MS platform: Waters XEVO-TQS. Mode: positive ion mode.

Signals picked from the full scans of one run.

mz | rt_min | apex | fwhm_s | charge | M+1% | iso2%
445.936 | 7.49 | 6.1e6 | 17 | - | - | -
446.000 | 7.49 | 6.0e6 | 17 | - | - | -
293.091 | 7.49 | 5.8e6 | 41 | - | - | -
445.808 | 7.49 | 5.8e6 | 20 | - | - | -
429.166 | 7.49 | 5.3e6 | 7 | - | - | -
446.384 | 7.49 | 5.1e6 | 10 | - | - | -
176.922 | 7.49 | 4.1e6 | 7 | - | - | -
429.230 | 7.49 | 4.0e6 | 6 | - | - | -
55.824 | 7.49 | 4.0e6 | 16 | - | - | -
429.102 | 7.50 | 6.0e6 | 8 | - | - | -
195.164 | 7.50 | 5.5e6 | 41 | - | - | -
445.744 | 7.50 | 5.4e6 | 16 | - | - | -
111.957 | 7.50 | 5.0e6 | 12 | - | - | -
70.802 | 7.50 | 3.7e6 | 8 | - | - | -
90.899 | 7.50 | 3.7e6 | 7 | - | - | -
80.658 | 7.50 | 3.6e6 | 6 | - | - | -
176.986 | 7.50 | 3.5e6 | 11 | - | - | -
446.192 | 7.52 | 5.9e6 | 16 | - | - | -
69.010 | 7.52 | 5.5e6 | 24 | - | - | -
292.707 | 7.52 | 5.2e6 | 14 | - | - | -
428.782 | 7.52 | 5.1e6 | 9 | - | - | -
279.394 | 7.52 | 4.8e6 | 14 | - | - | -
528.182 | 7.52 | 4.6e6 | 31 | - | - | -
193.115 | 7.52 | 4.4e6 | 8 | - | - | -
82.579 | 7.54 | 4.6e6 | 7 | - | - | -
293.284 | 7.54 | 4.5e6 | 11 | - | - | -
267.873 | 7.54 | 4.3e6 | 8 | - | - | -
292.771 | 7.55 | 6.0e6 | 32 | - | - | -
428.974 | 7.55 | 5.2e6 | 13 | - | - | -
83.091 | 7.57 | 4.9e6 | 11 | - | - | -
527.734 | 7.59 | 4.9e6 | 16 | - | - | -
99.732 | 7.59 | 4.8e6 | 6 | - | - | -
458.545 | 7.59 | 4.3e6 | 6 | - | - | -
292.643 | 7.60 | 5.6e6 | 18 | - | - | -
454.128 | 7.60 | 4.5e6 | 7 | - | - | -
678.914 | 7.60 | 4.5e6 | 14 | - | - | -
528.502 | 7.60 | 3.9e6 | 19 | - | - | -
153.368 | 7.62 | 4.9e6 | 10 | - | - | -
528.374 | 7.62 | 4.6e6 | 5 | - | - | -
136.791 | 7.62 | 4.3e6 | 4 | - | - | -
243.103 | 7.62 | 4.1e6 | 9 | - | - | -
80.850 | 7.62 | 4.1e6 | 17 | - | - | -
136.919 | 7.62 | 3.4e6 | 8 | - | - | -
152.536 | 7.64 | 6.5e6 | 16 | - | - | -
80.914 | 7.64 | 5.4e6 | 22 | - | - | -
192.987 | 7.64 | 4.5e6 | 9 | - | - | -
209.181 | 7.64 | 4.2e6 | 6 | - | - | -
678.722 | 7.64 | 3.8e6 | 8 | - | - | -
520.118 | 7.65 | 6.6e6 | 19 | - | - | -
182.491 | 7.65 | 5.3e6 | 9 | - | - | -
67.601 | 7.65 | 5.3e6 | 14 | - | - | -
122.966 | 7.65 | 5.2e6 | 14 | - | - | -
502.836 | 7.65 | 4.8e6 | 12 | - | - | -
151.000 | 7.65 | 4.3e6 | 12 | - | - | -
527.670 | 7.65 | 4.2e6 | 7 | - | - | -
363.113 | 7.65 | 4.0e6 | 12 | - | - | -
258.913 | 7.67 | 6.2e6 | 8 | - | - | -
94.676 | 7.67 | 5.1e6 | 14 | - | - | -
148.568 | 7.67 | 5.0e6 | 12 | - | - | -
596.860 | 7.67 | 4.4e6 | 14 | - | - | -
292.579 | 7.67 | 4.3e6 | 7 | - | - | -
362.793 | 7.67 | 4.2e6 | 21 | - | - | -
520.246 | 7.69 | 8.2e6 | 8 | - | - | -
503.028 | 7.69 | 7.3e6 | 17 | - | - | -
67.665 | 7.69 | 6.4e6 | 41 | - | - | -
520.182 | 7.69 | 6.3e6 | 12 | - | - | -
519.670 | 7.69 | 5.8e6 | 10 | - | - | -
520.374 | 7.69 | 5.5e6 | 8 | - | - | -
176.794 | 7.69 | 4.8e6 | 9 | - | - | -
140.119 | 7.70 | 5.8e6 | 17 | - | - | -
132.503 | 7.70 | 5.8e6 | 10 | - | - | -
208.861 | 7.70 | 5.4e6 | 12 | - | - | -
146.648 | 7.70 | 5.3e6 | 23 | - | - | -
88.723 | 7.70 | 5.3e6 | 6 | - | - | -
56.208 | 7.70 | 4.9e6 | 90 | - | - | -
147.096 | 7.70 | 4.9e6 | 5 | - | - | -
55.888 | 7.70 | 4.8e6 | 65 | - | - | -
55.696 | 7.70 | 4.6e6 | 7 | - | - | -
240.031 | 7.72 | 1.0e7 | 28 | - | - | -
139.607 | 7.72 | 7.2e6 | 22 | - | - | -
519.990 | 7.72 | 6.6e6 | 15 | - | - | -
67.857 | 7.72 | 6.3e6 | 35 | - | - | -
151.064 | 7.72 | 6.2e6 | 26 | - | - | -
519.606 | 7.72 | 5.5e6 | 7 | - | - | -
88.915 | 7.72 | 4.9e6 | 31 | - | - | -
146.776 | 7.72 | 4.5e6 | 8 | - | - | -
502.964 | 7.72 | 4.5e6 | 11 | - | - | -
239.583 | 7.74 | 7.7e6 | 21 | - | - | -
67.985 | 7.74 | 7.2e6 | 41 | - | - | -
140.055 | 7.74 | 7.1e6 | 23 | - | - | -
519.926 | 7.74 | 6.6e6 | 17 | - | - | -
520.054 | 7.74 | 6.4e6 | 15 | - | - | -
520.310 | 7.74 | 6.4e6 | 12 | - | - | -
177.050 | 7.74 | 5.7e6 | 8 | - | - | -
140.247 | 7.74 | 5.5e6 | 21 | - | - | -
703.876 | 7.74 | 5.4e6 | 5 | - | - | -
258.849 | 7.74 | 4.5e6 | 10 | - | - | -
176.666 | 7.74 | 4.0e6 | 13 | - | - | -
240.287 | 7.75 | 1.1e7 | 30 | - | - | -
239.967 | 7.75 | 9.6e6 | 36 | - | - | -
239.903 | 7.75 | 9.5e6 | 39 | - | - | -
519.798 | 7.75 | 6.7e6 | 10 | - | - | -
68.049 | 7.75 | 5.8e6 | 37 | - | - | -
139.543 | 7.75 | 5.7e6 | 14 | - | - | -
453.680 | 7.75 | 5.0e6 | 9 | - | - | -
215.005 | 7.75 | 4.6e6 | 7 | - | - | -
239.775 | 7.77 | 9.6e6 | 32 | - | - | -
239.647 | 7.77 | 7.9e6 | 25 | - | - | -
139.799 | 7.77 | 6.8e6 | 23 | - | - | -
181.467 | 7.77 | 6.8e6 | 23 | - | - | -
140.183 | 7.77 | 6.7e6 | 20 | - | - | -
56.144 | 7.77 | 5.7e6 | 14 | - | - | -
630.655 | 7.77 | 5.6e6 | 12 | - | - | -
240.159 | 7.79 | 9.8e6 | 32 | - | - | -
139.863 | 7.79 | 6.4e6 | 24 | - | - | -
657.089 | 7.79 | 5.2e6 | 11 | - | - | -
503.092 | 7.79 | 5.1e6 | 12 | - | - | -
704.260 | 7.79 | 5.0e6 | 16 | - | - | -
502.708 | 7.79 | 4.9e6 | 6 | - | - | -
679.362 | 7.79 | 4.5e6 | 11 | - | - | -
104.148 | 7.79 | 4.4e6 | 11 | - | - | -
292.963 | 7.80 | 5.7e6 | 27 | - | - | -
204.572 | 7.80 | 5.3e6 | 12 | - | - | -
240.223 | 7.82 | 8.8e6 | 31 | - | - | -
139.991 | 7.82 | 7.0e6 | 31 | - | - | -
240.415 | 7.82 | 6.9e6 | 24 | - | - | -
139.671 | 7.82 | 6.0e6 | 20 | - | - | -
679.298 | 7.82 | 5.6e6 | 9 | - | - | -
209.245 | 7.82 | 4.5e6 | 10 | - | - | -
122.710 | 7.82 | 4.3e6 | 10 | - | - | -
139.927 | 7.84 | 7.3e6 | 27 | - | - | -
139.735 | 7.84 | 7.1e6 | 18 | - | - | -
240.351 | 7.84 | 7.0e6 | 29 | - | - | -
292.835 | 7.84 | 6.2e6 | 40 | - | - | -
192.987 | 7.84 | 4.8e6 | 8 | - | - | -
150.744 | 7.84 | 4.7e6 | 12 | - | - | -
122.774 | 7.84 | 4.4e6 | 10 | - | - | -
179.034 | 7.84 | 4.3e6 | 11 | - | - | -
104.084 | 7.84 | 4.3e6 | 9 | - | - | -
239.711 | 7.85 | 7.7e6 | 32 | - | - | -
118.421 | 7.85 | 4.8e6 | 9 | - | - | -
180.506 | 7.87 | 7.7e6 | 19 | - | - | -
194.972 | 7.87 | 7.7e6 | 54 | - | - | -
67.793 | 7.87 | 5.8e6 | 41 | - | - | -
454.512 | 7.87 | 5.7e6 | 6 | - | - | -
146.968 | 7.87 | 5.4e6 | 27 | - | - | -
459.377 | 7.89 | 6.1e6 | 37 | - | - | -
146.840 | 7.89 | 5.6e6 | 35 | - | - | -
70.098 | 7.89 | 4.9e6 | 5 | - | - | -
70.034 | 7.89 | 4.6e6 | 7 | - | - | -
123.030 | 7.89 | 4.6e6 | 7 | - | - | -
96.660 | 7.90 | 9.4e6 | 84 | - | - | -
528.438 | 7.90 | 6.2e6 | 9 | - | - | -
67.921 | 7.90 | 6.1e6 | 48 | - | - | -
121.942 | 7.90 | 5.9e6 | 8 | - | - | -
230.174 | 7.90 | 5.4e6 | 9 | - | - | -
71.122 | 7.90 | 4.6e6 | 13 | - | - | -
208.925 | 7.92 | 5.6e6 | 5 | - | - | -
89.235 | 7.92 | 5.1e6 | 12 | - | - | -
229.982 | 7.94 | 6.4e6 | 19 | - | - | -
176.922 | 7.94 | 5.8e6 | 22 | - | - | -
258.785 | 7.94 | 4.7e6 | 15 | - | - | -
458.609 | 7.95 | 6.5e6 | 78 | - | - | -
512.181 | 7.95 | 5.5e6 | 11 | - | - | -
88.659 | 7.95 | 5.4e6 | 12 | - | - | -
631.103 | 7.95 | 5.1e6 | 6 | - | - | -
56.016 | 7.97 | 6.2e6 | 15 | - | - | -
657.281 | 7.97 | 6.2e6 | 6 | - | - | -
83.091 | 7.97 | 6.1e6 | 12 | - | - | -
56.208 | 7.97 | 6.0e6 | 5 | - | - | -
230.046 | 7.97 | 5.9e6 | 43 | - | - | -
229.854 | 7.97 | 5.8e6 | 38 | - | - | -
56.080 | 7.97 | 5.2e6 | 13 | - | - | -
191.003 | 7.97 | 5.1e6 | 8 | - | - | -
103.892 | 7.97 | 5.0e6 | 5 | - | - | -
56.144 | 7.99 | 6.0e6 | 16 | - | - | -
68.882 | 7.99 | 5.9e6 | 14 | - | - | -
104.020 | 7.99 | 5.5e6 | 8 | - | - | -
55.760 | 7.99 | 5.3e6 | 10 | - | - | -
630.911 | 7.99 | 5.2e6 | 5 | - | - | -
152.600 | 7.99 | 5.1e6 | 18 | - | - | -
676.738 | 7.99 | 4.5e6 | 8 | - | - | -
147.736 | 8.00 | 6.6e6 | 10 | - | - | -
132.503 | 8.00 | 5.8e6 | 4 | - | - | -
208.861 | 8.00 | 5.7e6 | 14 | - | - | -
512.245 | 8.00 | 5.6e6 | 12 | - | - | -
69.778 | 8.00 | 4.5e6 | 6 | - | - | -
209.053 | 8.02 | 6.2e6 | 38 | - | - | -
96.532 | 8.02 | 6.1e6 | 29 | - | - | -
117.461 | 8.02 | 5.6e6 | 12 | - | - | -
631.359 | 8.02 | 5.0e6 | 8 | - | - | -
676.674 | 8.02 | 5.0e6 | 4 | - | - | -
56.977 | 8.02 | 4.9e6 | 10 | - | - | -
194.780 | 8.04 | 6.4e6 | 20 | - | - | -
195.228 | 8.04 | 6.0e6 | 58 | - | - | -
512.117 | 8.04 | 5.4e6 | 9 | - | - | -
55.952 | 8.04 | 5.2e6 | 11 | - | - | -
119.254 | 8.04 | 4.7e6 | 12 | - | - | -
209.117 | 8.05 | 5.9e6 | 16 | - | - | -
147.672 | 8.05 | 5.6e6 | 17 | - | - | -
511.989 | 8.05 | 5.5e6 | 10 | - | - | -
148.248 | 8.05 | 4.9e6 | 13 | - | - | -
81.042 | 8.07 | 7.7e6 | 24 | - | - | -
80.978 | 8.07 | 7.0e6 | 30 | - | - | -
679.490 | 8.07 | 6.8e6 | 6 | - | - | -
148.056 | 8.07 | 6.1e6 | 19 | - | - | -
56.913 | 8.07 | 4.8e6 | 7 | - | - | -
277.218 | 8.09 | 7.9e6 | 47 | - | - | -
80.786 | 8.09 | 7.4e6 | 30 | - | - | -
95.252 | 8.09 | 6.7e6 | 11 | - | - | -
71.058 | 8.09 | 6.1e6 | 4 | - | - | -
70.738 | 8.09 | 6.0e6 | 7 | - | - | -
190.811 | 8.09 | 5.9e6 | 7 | - | - | -
208.989 | 8.09 | 5.8e6 | 19 | - | - | -
213.917 | 8.10 | 6.2e6 | 10 | - | - | -
69.010 | 8.10 | 5.2e6 | 5 | - | - | -
68.818 | 8.10 | 5.1e6 | 12 | - | - | -
528.502 | 8.10 | 4.9e6 | 9 | - | - | -
370.858 | 8.10 | 4.7e6 | 6 | - | - | -
453.872 | 8.12 | 1.0e7 | 50 | - | - | -
454.256 | 8.12 | 8.6e6 | 46 | - | - | -
230.174 | 8.12 | 6.0e6 | 7 | - | - | -
191.067 | 8.12 | 5.8e6 | 14 | - | - | -
150.872 | 8.12 | 5.6e6 | 6 | - | - | -
213.981 | 8.12 | 5.5e6 | 7 | - | - | -
362.921 | 8.12 | 5.0e6 | 14 | - | - | -
454.000 | 8.14 | 8.5e6 | 36 | - | - | -
511.925 | 8.14 | 7.6e6 | 12 | - | - | -
277.346 | 8.14 | 6.5e6 | 27 | - | - | -
151.000 | 8.14 | 6.1e6 | 25 | - | - | -
354.920 | 8.14 | 5.2e6 | 6 | - | - | -
80.914 | 8.15 | 6.8e6 | 20 | - | - | -
458.673 | 8.17 | 7.1e6 | 53 | - | - | -
147.928 | 8.17 | 6.6e6 | 19 | - | - | -
676.674 | 8.17 | 6.0e6 | 7 | - | - | -
94.676 | 8.17 | 6.0e6 | 24 | - | - | -
528.438 | 8.17 | 5.8e6 | 9 | - | - | -
80.850 | 8.19 | 7.5e6 | 23 | - | - | -
70.994 | 8.19 | 7.3e6 | 25 | - | - | -
190.939 | 8.19 | 6.1e6 | 11 | - | - | -
676.802 | 8.19 | 5.8e6 | 9 | - | - | -
704.580 | 8.19 | 5.6e6 | 6 | - | - | -
150.552 | 8.19 | 5.4e6 | 10 | - | - | -
436.591 | 8.20 | 7.4e6 | 46 | - | - | -
147.800 | 8.20 | 7.0e6 | 21 | - | - | -
511.861 | 8.20 | 6.5e6 | 5 | - | - | -
151.128 | 8.20 | 5.9e6 | 6 | - | - | -
229.790 | 8.22 | 5.8e6 | 10 | - | - | -
229.982 | 8.22 | 5.7e6 | 9 | - | - | -
153.944 | 8.24 | 7.3e6 | 7 | - | - | -
108.949 | 8.24 | 7.1e6 | 21 | - | - | -
704.452 | 8.24 | 6.4e6 | 15 | - | - | -
82.579 | 8.24 | 5.9e6 | 6 | - | - | -
453.680 | 8.25 | 6.6e6 | 28 | - | - | -
147.864 | 8.25 | 5.9e6 | 20 | - | - | -
473.138 | 8.27 | 9.3e6 | 9 | - | - | -
472.818 | 8.27 | 8.7e6 | 12 | - | - | -
69.138 | 8.27 | 8.4e6 | 22 | - | - | -
68.754 | 8.27 | 7.6e6 | 19 | - | - | -
453.808 | 8.27 | 7.6e6 | 51 | - | - | -
489.523 | 8.29 | 8.6e6 | 5 | - | - | -
82.707 | 8.29 | 7.6e6 | 11 | - | - | -
687.875 | 8.29 | 6.6e6 | 8 | - | - | -
680.130 | 8.30 | 9.7e6 | 11 | - | - | -
473.010 | 8.30 | 8.9e6 | 15 | - | - | -
454.192 | 8.30 | 8.3e6 | 55 | - | - | -
57.041 | 8.30 | 7.9e6 | 11 | - | - | -
108.693 | 8.30 | 7.5e6 | 20 | - | - | -
472.690 | 8.30 | 7.5e6 | 4 | - | - | -
103.892 | 8.30 | 7.4e6 | 13 | - | - | -
147.160 | 8.30 | 7.1e6 | 9 | - | - | -
153.752 | 8.30 | 7.1e6 | 9 | - | - | -
176.730 | 8.30 | 6.5e6 | 16 | - | - | -
204.508 | 8.32 | 8.2e6 | 14 | - | - | -
153.816 | 8.32 | 7.8e6 | 11 | - | - | -
678.594 | 8.34 | 1.0e7 | 18 | - | - | -
459.121 | 8.34 | 9.9e6 | 60 | - | - | -
117.461 | 8.34 | 8.2e6 | 13 | - | - | -
154.136 | 8.34 | 7.9e6 | 13 | - | - | -
679.938 | 8.34 | 7.7e6 | 8 | - | - | -
472.882 | 8.34 | 7.5e6 | 12 | - | - | -
688.003 | 8.34 | 7.5e6 | 8 | - | - | -
104.212 | 8.35 | 8.2e6 | 12 | - | - | -
190.875 | 8.37 | 1.0e7 | 14 | - | - | -
694.660 | 8.39 | 8.8e6 | 9 | - | - | -
69.714 | 8.39 | 8.7e6 | 17 | - | - | -
490.419 | 8.39 | 8.1e6 | 13 | - | - | -
459.185 | 8.40 | 1.0e7 | 29 | - | - | -
182.363 | 8.40 | 9.0e6 | 15 | - | - | -
69.650 | 8.40 | 8.9e6 | 18 | - | - | -
453.936 | 8.40 | 8.4e6 | 54 | - | - | -
194.972 | 8.40 | 8.1e6 | 18 | - | - | -
528.374 | 8.40 | 8.0e6 | 47 | - | - | -
458.737 | 8.42 | 1.0e7 | 42 | - | - | -
657.409 | 8.42 | 9.6e6 | 9 | - | - | -
88.787 | 8.42 | 9.2e6 | 39 | - | - | -
68.882 | 8.42 | 7.6e6 | 8 | - | - | -
679.618 | 8.44 | 1.1e7 | 14 | - | - | -
459.057 | 8.44 | 1.0e7 | 73 | - | - | -
370.730 | 8.44 | 9.9e6 | 8 | - | - | -
679.810 | 8.44 | 9.2e6 | 16 | - | - | -
458.673 | 8.44 | 9.1e6 | 17 | - | - | -
459.313 | 8.44 | 8.2e6 | 67 | - | - | -
631.167 | 8.44 | 8.2e6 | 9 | - | - | -
89.171 | 8.45 | 9.9e6 | 25 | - | - | -
177.050 | 8.45 | 8.3e6 | 26 | - | - | -
69.586 | 8.45 | 8.3e6 | 6 | - | - | -
512.053 | 8.45 | 8.0e6 | 10 | - | - | -
269.282 | 8.47 | 1.0e7 | 20 | - | - | -
97.300 | 8.47 | 8.6e6 | 40 | - | - | -
151.896 | 8.49 | 1.0e7 | 6 | - | - | -
437.359 | 8.49 | 9.7e6 | 45 | - | - | -
631.230 | 8.49 | 9.5e6 | 13 | - | - | -
70.034 | 8.49 | 9.4e6 | 37 | - | - | -
676.674 | 8.49 | 8.3e6 | 10 | - | - | -
190.939 | 8.49 | 8.0e6 | 11 | - | - | -
70.098 | 8.50 | 9.7e6 | 26 | - | - | -
122.838 | 8.50 | 8.9e6 | 9 | - | - | -
177.178 | 8.50 | 8.6e6 | 14 | - | - | -
69.778 | 8.52 | 9.5e6 | 29 | - | - | -
108.629 | 8.52 | 9.1e6 | 7 | - | - | -
191.003 | 8.52 | 9.1e6 | 8 | - | - | -
370.922 | 8.52 | 8.1e6 | 12 | - | - | -
82.643 | 8.54 | 1.1e7 | 20 | - | - | -
118.421 | 8.54 | 9.6e6 | 18 | - | - | -
144.856 | 8.54 | 8.9e6 | 11 | - | - | -
179.098 | 8.56 | 1.0e7 | 6 | - | - | -
370.794 | 8.56 | 9.9e6 | 20 | - | - | -
631.103 | 8.56 | 9.5e6 | 19 | - | - | -
69.970 | 8.56 | 9.0e6 | 17 | - | - | -
454.000 | 8.56 | 8.6e6 | 18 | - | - | -
436.655 | 8.56 | 8.2e6 | 52 | - | - | -
139.991 | 8.56 | 8.0e6 | 10 | - | - | -
150.808 | 8.57 | 1.1e7 | 20 | - | - | -
174.874 | 8.57 | 9.8e6 | 12 | - | - | -
109.269 | 8.57 | 9.7e6 | 14 | - | - | -
180.954 | 8.57 | 9.0e6 | 8 | - | - | -
167.385 | 8.59 | 1.1e7 | 19 | - | - | -
56.849 | 8.59 | 9.5e6 | 6 | - | - | -
213.661 | 8.61 | 1.0e7 | 19 | - | - | -
152.024 | 8.61 | 1.0e7 | 19 | - | - | -
88.787 | 8.61 | 1.0e7 | 4 | - | - | -
88.723 | 8.61 | 9.5e6 | 25 | - | - | -
145.112 | 8.61 | 8.8e6 | 6 | - | - | -
120.662 | 8.62 | 9.9e6 | 4 | - | - | -
56.785 | 8.64 | 1.0e7 | 11 | - | - | -
150.744 | 8.66 | 1.1e7 | 7 | - | - | -
132.503 | 8.66 | 1.0e7 | 16 | - | - | -
81.171 | 8.66 | 1.0e7 | 15 | - | - | -
703.684 | 8.66 | 9.9e6 | 8 | - | - | -
122.646 | 8.66 | 9.8e6 | 11 | - | - | -
134.743 | 8.69 | 1.0e7 | 9 | - | - | -
176.794 | 8.69 | 9.4e6 | 16 | - | - | -
459.121 | 8.69 | 8.6e6 | 9 | - | - | -
694.724 | 8.71 | 1.1e7 | 50 | - | - | -
134.871 | 8.71 | 1.0e7 | 16 | - | - | -
177.050 | 8.71 | 9.9e6 | 16 | - | - | -
694.660 | 8.72 | 1.0e7 | 12 | - | - | -
512.117 | 8.72 | 9.9e6 | 18 | - | - | -
695.428 | 8.72 | 8.9e6 | 14 | - | - | -
214.941 | 8.72 | 8.7e6 | 7 | - | - | -
162.777 | 8.74 | 1.0e7 | 31 | - | - | -
695.364 | 8.74 | 9.9e6 | 17 | - | - | -
637.887 | 8.76 | 1.1e7 | 6 | - | - | -
178.778 | 8.76 | 1.0e7 | 10 | - | - | -
151.640 | 8.76 | 9.7e6 | 17 | - | - | -
89.171 | 8.76 | 9.3e6 | 11 | - | - | -
56.080 | 8.77 | 1.0e7 | 10 | - | - | -
135.319 | 8.79 | 9.6e6 | 7 | - | - | -
151.704 | 8.82 | 9.1e6 | 6 | - | - | -
121.174 | 8.82 | 9.0e6 | 9 | - | - | -
180.890 | 8.84 | 1.0e7 | 9 | - | - | -
124.822 | 8.84 | 9.7e6 | 7 | - | - | -
174.810 | 8.84 | 9.5e6 | 11 | - | - | -
437.359 | 8.84 | 9.3e6 | 15 | - | - | -
676.738 | 8.86 | 9.5e6 | 6 | - | - | -
150.616 | 8.86 | 9.5e6 | 18 | - | - | -
178.842 | 8.87 | 1.0e7 | 14 | - | - | -
512.053 | 8.87 | 1.0e7 | 5 | - | - | -
145.112 | 8.87 | 1.0e7 | 7 | - | - | -
69.842 | 8.87 | 9.9e6 | 7 | - | - | -
110.613 | 8.91 | 1.0e7 | 6 | - | - | -
151.192 | 8.91 | 9.6e6 | 6 | - | - | -
150.744 | 8.92 | 1.0e7 | 10 | - | - | -
281.827 | 8.92 | 1.0e7 | 7 | - | - | -
82.579 | 8.94 | 1.0e7 | 8 | - | - | -
122.198 | 8.96 | 1.0e7 | 10 | - | - | -
181.851 | 8.97 | 1.0e7 | 12 | - | - | -
90.963 | 8.97 | 9.9e6 | 7 | - | - | -
511.861 | 8.97 | 9.7e6 | 15 | - | - | -
175.066 | 8.97 | 9.5e6 | 9 | - | - | -
511.925 | 8.97 | 9.5e6 | 25 | - | - | -
125.206 | 8.99 | 1.0e7 | 10 | - | - | -
145.048 | 9.01 | 1.0e7 | 16 | - | - | -
124.950 | 9.02 | 9.9e6 | 7 | - | - | -
704.516 | 9.02 | 9.9e6 | 21 | - | - | -
165.017 | 9.02 | 9.8e6 | 12 | - | - | -
281.763 | 9.04 | 9.9e6 | 8 | - | - | -
144.600 | 9.04 | 9.4e6 | 14 | - | - | -
512.053 | 9.06 | 9.1e6 | 8 | - | - | -
